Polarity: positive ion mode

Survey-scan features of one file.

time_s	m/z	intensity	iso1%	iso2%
941	466.426	1.0e2	-	-
941	596.603	9.0e1	-	-
941	598.516	8.5e1	-	-
941	451.394	7.5e1	-	-
941	441.353	7.2e1	-	-
941	447.364	7.1e1	-	-
941	515.420	5.7e1	-	-
941	707.487	3.6e1	-	-
941	630.466	3.5e1	-	-
941	339.347	3.5e1	-	-
942	634.617	9.3e1	-	-
942	463.397	8.0e1	-	-
942	379.301	7.0e1	-	-
942	636.648	6.8e1	53	-
942	616.459	6.1e1	-	-
942	245.882	5.2e1	-	-
942	363.277	4.2e1	-	-
942	368.312	4.1e1	-	-
942	692.710	3.7e1	-	-
942	472.478	3.0e1	-	-
942	525.516	9.7e1	-	-
942	628.539	9.5e1	-	-
942	586.531	9.5e1	-	-
942	545.474	7.2e1	-	-
942	601.541	6.5e1	-	-
942	422.373	6.3e1	-	-
942	384.347	5.4e1	-	-
942	542.563	3.8e1	-	-
942	351.266	3.6e1	-	-
943	512.419	1.1e2	-	-
943	480.453	1.0e2	-	-
943	549.511	9.8e1	-	-
943	519.467	7.9e1	-	-
943	425.375	5.0e1	-	-
943	674.500	4.1e1	-	-
943	661.651	3.5e1	-	-
943	521.482	1.1e2	-	-
943	563.530	1.1e2	-	-
943	568.579	8.9e1	-	-
943	464.410	7.5e1	-	-
943	516.446	7.3e1	-	-
943	411.355	6.8e1	-	-
943	394.348	4.9e1	-	-
943	716.564	4.9e1	-	-
944	603.558	7.4e1	-	-
944	638.652	5.5e1	-	-
944	644.504	4.9e1	-	-
944	448.378	4.6e1	-	-
944	341.284	4.4e1	-	-
944	715.194	3.2e1	-	-
944	565.540	1.0e2	-	-
944	539.536	8.9e1	-	-
944	612.520	7.2e1	-	-
944	455.368	6.7e1	-	-
944	557.475	6.5e1	-	-
944	415.305	5.2e1	-	-
944	611.519	4.7e1	-	-
944	514.534	4.7e1	-	-
944	426.391	4.2e1	-	-
944	385.347	3.8e1	-	-
944	500.521	3.5e1	-	-
944	834.626	3.1e1	-	-
945	492.452	1.1e2	-	-
945	656.558	7.6e1	-	-
945	380.334	6.6e1	-	-
945	499.398	6.0e1	-	-
945	462.399	5.8e1	-	-
945	581.588	5.4e1	-	-
945	751.532	4.7e1	-	-
945	245.885	4.7e1	-	-
945	649.640	4.6e1	-	-
945	393.320	4.2e1	-	-
945	217.108	4.2e1	-	-
945	747.584	3.8e1	-	-
945	444.350	3.5e1	-	-
945	519.463	8.7e1	-	-
945	628.578	8.4e1	-	-
945	516.452	7.4e1	-	-
945	540.447	6.9e1	-	-
945	595.596	5.7e1	-	-
945	313.241	5.0e1	-	-
945	527.538	3.9e1	-	-
946	608.598	1.2e2	-	-
946	523.499	1.1e2	-	-
946	549.518	9.6e1	-	-
946	636.636	8.6e1	-	-
946	644.615	6.6e1	-	-
946	609.612	5.8e1	-	-
946	555.462	5.6e1	-	-
946	433.349	5.4e1	-	-
946	617.578	5.0e1	-	-
946	704.536	3.9e1	-	-
946	714.570	3.8e1	-	-
946	542.438	1.0e2	-	-
946	488.402	4.8e1	-	-
946	555.575	4.4e1	-	-
946	678.258	4.1e1	-	-
946	420.353	3.9e1	-	-
946	610.189	3.3e1	-	-
947	480.448	1.1e2	-	-
